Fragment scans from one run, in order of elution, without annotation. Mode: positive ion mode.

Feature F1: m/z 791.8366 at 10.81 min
221.0694:82 222.0775:85 237.0845:84 328.1884:80 362.1940:82 396.4207:999 397.4117:222 400.2690:93 420.9839:118 534.9675:97 535.9854:141 536.9677:92 537.0521:79 553.9791:101

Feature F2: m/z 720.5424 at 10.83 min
195.1238:142 251.1112:124 280.1517:200 311.2526:97 392.4312:109 452.3072:157 453.3026:146 477.2635:134 564.4211:151 565.4299:260 608.4142:234 609.4239:259 718.5583:126 720.5352:999

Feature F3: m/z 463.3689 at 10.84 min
167.9964:25 210.1143:30 238.1074:26 238.1357:17 254.1206:69 255.1356:25 396.4276:31 411.4082:19 415.4220:17 433.3530:18 435.3718:18 448.3503:17 461.3036:16 463.3668:999

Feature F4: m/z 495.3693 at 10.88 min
241.1108:51 254.1186:37 269.1033:51 284.1285:310 285.1301:69 433.3290:23 449.3307:17 450.3302:22 463.3423:27 464.3499:293 465.3560:95 480.3488:35 481.3470:43 495.3699:999

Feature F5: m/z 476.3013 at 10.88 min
167.9937:999 169.0112:290 171.0103:199 254.1033:479 256.1170:308 267.1182:254 268.1200:435 269.1259:541 269.2477:202 304.1314:207 375.3258:660 376.3281:533 398.2791:248 476.2977:205

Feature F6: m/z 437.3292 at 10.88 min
199.1515:42 214.1913:55 240.0915:43 254.1155:437 254.1580:62 256.2632:173 285.1487:42 317.2050:50 324.1996:41 367.2022:39 405.2981:40 421.3012:41 422.3087:128 437.3251:999

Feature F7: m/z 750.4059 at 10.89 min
271.1143:20 304.1192:24 309.2761:41 319.1043:19 392.1772:20 408.3098:22 416.1917:17 478.4931:21 695.3531:25 709.3812:999 709.5221:24 710.3884:361 711.3790:460 712.3807:119

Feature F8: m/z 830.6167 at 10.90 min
177.0850:210 206.1418:206 215.1651:999 233.1762:304 291.2206:291 309.2189:331 314.2078:231 331.2479:285 386.2328:214 389.3002:235 448.3315:246 663.2815:204 667.2591:273 828.5851:227

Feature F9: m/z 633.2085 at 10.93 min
187.1158:184 188.1218:137 245.1385:123 317.1922:156 340.0828:482 354.0993:697 355.0977:150 396.1449:531 397.1447:185 410.1609:315 466.2209:999 467.2265:427 468.2287:178 633.2053:308

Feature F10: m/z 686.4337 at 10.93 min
239.0544:579 241.0675:206 431.1384:135 465.2218:175 479.2354:156 543.2681:339 557.2851:325 565.3441:299 566.3495:211 577.3804:176 591.3558:210 592.3594:153 669.4003:999 670.4030:271

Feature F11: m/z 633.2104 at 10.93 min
173.0957:73 187.1124:129 203.0868:81 243.1751:205 259.1529:91 340.0799:230 342.0784:70 354.0937:342 396.1468:416 397.1525:119 410.1566:380 466.2217:999 467.2264:231 633.2143:260

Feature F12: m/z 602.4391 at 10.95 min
172.9691:205 189.1510:156 207.1198:469 243.2157:141 255.1224:145 259.2398:999 266.1114:141 267.2109:156 283.2185:149 361.3493:145 405.3853:179 430.2225:202 434.2584:187 476.2485:143

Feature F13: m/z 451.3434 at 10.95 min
239.0896:33 241.1076:63 254.1173:314 255.1188:80 269.3066:29 320.2294:34 419.3236:31 421.3317:32 422.3476:35 436.3197:110 437.3211:52 448.4487:56 449.3206:36 451.3428:999

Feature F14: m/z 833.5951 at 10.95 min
203.1242:321 206.1420:456 215.1670:999 233.1723:468 265.1856:336 273.2060:567 291.2157:378 295.1874:408 371.2462:393 386.3195:345 407.2998:342 545.3631:318 586.0164:387 830.6062:447

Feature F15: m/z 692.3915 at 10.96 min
191.1455:42 231.1132:39 309.3126:33 465.2439:45 568.3422:34 577.3735:297 578.3724:85 579.3796:60 634.4289:34 689.3722:36 689.4957:919 690.5039:485 690.5703:35 692.3891:999

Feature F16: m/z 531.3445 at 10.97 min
167.9947:108 242.1148:60 269.2260:87 271.1206:68 277.2490:63 404.2444:719 405.2577:126 406.2441:127 413.4041:64 431.2620:67 432.2396:999 433.2465:307 434.2412:80 496.3679:80

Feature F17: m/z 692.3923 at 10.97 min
236.1428:38 306.0722:30 465.2588:60 534.3752:38 561.4783:28 577.3733:335 578.3734:131 579.3878:88 580.3856:51 689.4970:999 689.7032:28 690.3081:34 690.5035:504 692.3895:880

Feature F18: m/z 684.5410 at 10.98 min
195.0663:253 197.0820:199 221.0434:635 223.0583:184 239.0568:999 241.0705:814 479.2385:184 543.2631:269 557.2809:386 558.2830:191 565.3499:427 591.3591:290 669.4072:943 670.4140:339

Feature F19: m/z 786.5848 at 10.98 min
279.0844:62 280.0920:29 281.0980:36 290.1444:39 305.2199:28 318.1254:45 351.2264:38 389.2662:32 454.2940:30 669.4021:82 674.4474:57 784.5704:266 785.0334:36 786.5841:999

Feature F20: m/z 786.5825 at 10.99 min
275.0993:27 279.0919:35 299.1112:34 318.1574:31 336.1416:89 351.2091:38 669.3909:33 670.3961:32 672.4326:36 674.4644:90 700.6257:30 783.5877:45 784.5695:231 786.5850:999

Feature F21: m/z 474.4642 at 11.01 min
167.9937:597 181.1599:98 182.1578:134 196.1649:102 224.0267:113 238.2159:112 239.1056:106 252.2308:123 310.2770:125 318.2834:111 354.1560:169 375.3282:742 472.4544:135 474.4707:999

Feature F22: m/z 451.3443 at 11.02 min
211.0954:28 212.1059:34 224.1058:32 240.0979:75 241.1093:54 254.1196:253 255.1226:50 284.3018:23 436.3186:78 437.3318:23 448.3853:22 448.4564:29 449.3248:40 451.3432:999

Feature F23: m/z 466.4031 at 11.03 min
239.0885:283 239.1106:373 241.1010:247 244.1310:307 254.1189:999 270.0934:271 285.1441:271 435.3480:295 450.3389:429 463.3894:557 463.4758:286 464.3502:689 464.3631:781 464.4248:373

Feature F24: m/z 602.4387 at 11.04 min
177.1649:806 189.1630:304 201.0324:279 203.1483:134 203.1994:164 225.0400:113 233.1293:115 236.1039:135 259.2426:999 260.2506:141 270.1081:144 301.0954:126 599.4744:121 600.4583:180

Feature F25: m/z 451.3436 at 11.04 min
211.0996:34 224.1141:25 239.0973:31 240.1044:30 241.1101:31 254.1175:386 255.1215:36 418.3027:22 419.3244:66 423.3519:14 435.3120:23 436.3197:70 437.3233:44 451.3437:999

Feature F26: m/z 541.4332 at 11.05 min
186.1023:130 257.1042:115 261.1225:678 290.1707:102 299.2592:127 335.3033:93 354.2974:122 401.2762:899 402.2801:329 495.3698:147 539.2747:98 539.3283:180 539.4102:184 541.4299:999

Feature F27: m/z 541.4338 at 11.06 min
175.0141:77 177.1628:89 254.1093:91 261.1245:497 262.1237:177 267.0748:90 302.1587:137 353.2923:81 401.2794:722 402.2865:255 485.3764:98 539.3129:105 539.4319:85 541.4295:999

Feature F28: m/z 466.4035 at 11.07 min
191.1793:363 203.1629:324 211.1060:281 226.1168:412 237.1167:284 239.0860:294 254.1169:581 254.1645:306 255.1240:490 270.1063:372 450.3362:726 451.3356:300 464.3491:999 464.4265:660

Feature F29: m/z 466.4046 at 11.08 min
196.0819:162 224.1016:269 228.0949:147 233.2084:160 239.0935:630 254.1190:999 255.1238:194 260.0227:180 286.9988:142 397.3785:158 433.3423:236 437.3129:163 451.3307:145 464.3564:387

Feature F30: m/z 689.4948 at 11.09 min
191.1505:28 195.0646:39 239.0558:36 241.0719:157 242.0785:39 465.2455:44 466.2484:35 577.3704:270 578.3720:172 579.3994:69 580.3840:31 669.4060:29 670.4026:32 689.4959:999

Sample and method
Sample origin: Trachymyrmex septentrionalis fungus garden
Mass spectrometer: maXis
Material: fungus garden
Extract: dichloromethane/methanol
Method: C18 reversed phase, ESI, maXis Q-TOF
Study: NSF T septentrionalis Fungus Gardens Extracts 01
